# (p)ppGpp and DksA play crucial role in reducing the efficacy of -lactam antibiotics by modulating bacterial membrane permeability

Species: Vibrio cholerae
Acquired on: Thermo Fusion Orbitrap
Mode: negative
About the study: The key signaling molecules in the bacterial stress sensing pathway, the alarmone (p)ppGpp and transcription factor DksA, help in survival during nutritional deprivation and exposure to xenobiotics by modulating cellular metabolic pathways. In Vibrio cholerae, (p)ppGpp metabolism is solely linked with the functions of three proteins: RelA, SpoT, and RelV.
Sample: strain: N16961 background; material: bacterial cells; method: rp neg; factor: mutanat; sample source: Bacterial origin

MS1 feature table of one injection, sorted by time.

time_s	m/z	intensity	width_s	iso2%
3	205.923	3.0e4	13	-
3	376.813	2.2e4	11	-
3	324.908	1.9e4	20	-
3	92.920	1.6e4	8	-
3	195.894	1.5e4	10	-
7	114.019	4.0e3	27	-
8	88.988	6.8e3	27	-
8	85.029	3.3e3	11	-
10	557.811	4.5e3	16	-
10	608.809	4.2e3	18	-
10	177.040	3.5e3	23	-
12	145.942	3.3e4	21	-
12	540.821	1.3e4	19	-
12	220.147	9.7e3	27	-
12	456.861	5.4e3	25	-
12	342.877	4.5e3	14	-
12	141.056	4.3e3	19	-
12	324.943	3.4e3	19	-
12	155.071	3.2e3	12	-
14	105.019	1.7e4	28	-
14	219.931	1.2e4	23	-
14	76.012	7.1e3	27	-
14	91.235	5.9e3	21	-
15	462.879	4.9e3	14	-
15	204.932	4.2e3	14	-
15	617.226	3.3e3	9	-
17	542.822	4.3e3	19	-
17	271.924	4.2e3	16	-
17	244.986	3.8e3	21	-
17	264.882	3.4e3	14	-
17	257.955	2.9e3	16	-
17	155.010	2.9e3	14	-
17	327.854	2.7e3	11	-
19	117.928	3.1e4	7	-
19	474.834	1.1e4	19	-
19	193.932	5.3e3	16	-
19	250.888	4.8e3	21	-
19	127.040	4.5e3	21	-
19	182.900	3.9e3	12	-
19	337.917	3.8e3	18	-
19	175.942	3.4e3	18	-
21	385.834	5.5e3	14	-
21	100.004	4.7e3	23	-
21	142.975	3.6e3	12	-
21	312.860	3.4e3	9	-
21	345.893	3.2e3	12	-
23	260.916	2.5e4	21	-
23	148.939	1.8e4	18	-
23	161.885	1.0e4	11	-
23	163.913	8.6e3	14	-
23	134.988	7.0e3	23	-
23	340.860	6.5e3	11	-
23	234.762	5.5e3	12	-
23	160.893	5.5e3	11	-
23	263.866	5.4e3	12	-
23	157.931	5.1e3	12	-
23	328.831	5.0e3	7	-
23	193.927	4.3e3	16	-
23	158.847	3.7e3	21	-
23	163.882	3.7e3	14	-
23	186.906	3.4e3	7	-
23	167.925	3.3e3	9	-
23	302.899	3.2e3	11	-
24	136.863	3.5e4	21	-
24	209.919	2.7e4	19	-
24	136.862	1.0e4	19	-
24	290.854	9.3e3	14	-
24	136.894	8.4e3	12	-
24	230.766	7.4e3	12	-
24	223.900	7.0e3	27	-
24	138.860	6.8e3	25	-
24	232.764	5.8e3	12	-
24	295.905	4.7e3	11	-
24	274.859	3.9e3	9	-
24	249.942	3.2e3	16	-
24	678.096	3.1e3	19	-
26	226.909	3.4e4	16	-
26	245.895	3.3e4	11	-
26	114.934	2.9e4	14	-
26	221.947	1.2e4	12	-
26	416.847	1.1e4	16	-
26	255.822	1.0e4	9	-
26	213.883	6.6e3	25	-
26	289.886	5.2e3	7	-
26	246.864	4.8e3	9	-
26	208.932	4.7e3	18	-
26	523.775	4.6e3	11	-
26	392.834	4.2e3	9	-
26	453.821	4.1e3	14	-
26	232.859	3.4e3	7	-
26	165.909	3.1e3	9	-
28	252.916	3.5e4	12	-
28	303.914	3.5e4	14	-
28	233.931	3.3e4	16	-
28	228.960	2.4e4	27	-
28	309.856	2.3e4	12	-
28	348.859	2.3e4	18	-
28	118.927	1.7e4	12	-
28	205.936	1.7e4	12	-
28	99.926	1.6e4	11	-
28	261.851	1.5e4	9	-
28	335.891	1.3e4	12	-
28	353.896	1.3e4	14	-
28	257.819	1.2e4	9	-
28	320.865	1.2e4	12	-
28	311.852	1.2e4	11	-
28	307.891	9.1e3	16	-
28	236.927	8.7e3	14	-
28	256.893	8.4e3	9	-
28	356.831	8.3e3	11	-
28	257.857	8.3e3	12	-
28	143.935	8.0e3	12	-
28	375.878	7.9e3	11	-
28	201.906	7.3e3	9	-
28	152.925	7.1e3	14	-
28	377.844	7.1e3	9	-
28	292.909	6.7e3	12	-
28	101.941	6.6e3	14	-
28	162.893	6.5e3	19	-
28	326.847	5.5e3	14	-
28	304.870	5.4e3	11	-
28	342.855	5.4e3	11	-
28	90.933	5.3e3	16	-
28	130.944	4.7e3	21	-
28	98.956	4.5e3	18	-
28	190.888	3.5e3	16	-
28	123.028	3.5e3	14	-
28	360.881	2.8e3	11	-
30	173.926	3.3e4	7	-
30	144.923	2.9e4	11	-
30	129.936	2.5e4	7	-
30	257.914	2.5e4	12	-
30	163.941	2.0e4	14	-
30	224.921	1.9e4	12	-
30	267.848	1.8e4	7	-
30	91.014	1.5e4	11	-
30	221.843	1.2e4	9	-
30	150.934	5.2e3	21	-
30	237.908	4.9e3	11	-
30	366.870	4.0e3	11	-
31	197.902	3.5e4	9	-
31	100.933	2.9e4	7	-
31	365.886	2.7e4	7	-
31	227.894	2.7e4	9	-
31	178.949	1.5e4	5	-
31	132.923	1.4e4	7	-
31	166.924	1.3e4	5	-
31	333.895	9.8e3	7	-
31	116.921	9.7e3	7	-
31	359.871	5.6e3	11	-
33	184.916	2.7e4	5	-
33	367.907	2.3e4	7	-
33	398.887	1.7e4	9	-
33	330.899	1.7e4	9	-
37	297.895	3.1e4	12	-
40	286.924	3.5e4	12	-
40	216.881	3.5e4	7	-
42	158.847	2.3e4	7	-
42	169.834	2.2e4	9	-
42	157.863	2.0e4	14	-
42	136.894	1.3e4	30	-
44	164.839	3.5e4	7	-
44	358.055	3.4e4	5	-
44	331.055	3.3e4	7	-
44	221.834	3.3e4	7	-
44	223.832	1.8e4	7	-
44	126.905	1.7e4	5	-
44	166.836	1.0e4	11	-
44	203.087	9.7e3	14	-
46	587.030	2.8e4	7	-
46	402.011	2.2e4	5	-
46	179.842	1.7e4	23	-
46	196.895	1.4e4	9	-
46	166.835	1.3e4	14	-
46	209.067	1.3e4	11	-
46	165.844	1.2e4	25	-
46	154.898	1.2e4	12	-
46	174.887	1.0e4	27	-
46	211.831	9.2e3	23	-
46	211.874	9.0e3	11	-
46	207.051	7.5e3	138	-
46	156.895	7.4e3	12	-
47	125.873	3.2e4	35	-
47	497.045	2.8e4	7	-
47	184.986	2.7e4	16	-
47	161.045	2.4e4	7	-
47	166.975	2.4e4	11	-
47	195.051	2.1e4	9	-
47	283.079	1.6e4	7	-
47	199.038	8.7e3	16	-
47	343.995	7.8e3	11	-
49	119.035	3.6e4	7	-
49	149.045	3.5e4	7	-
49	163.847	3.4e4	27	-
49	588.075	2.8e4	7	-
49	465.974	2.8e4	7	-
49	201.088	2.5e4	5	-
49	274.105	2.1e4	9	-
49	755.110	2.0e4	5	-
49	127.870	2.0e4	28	-
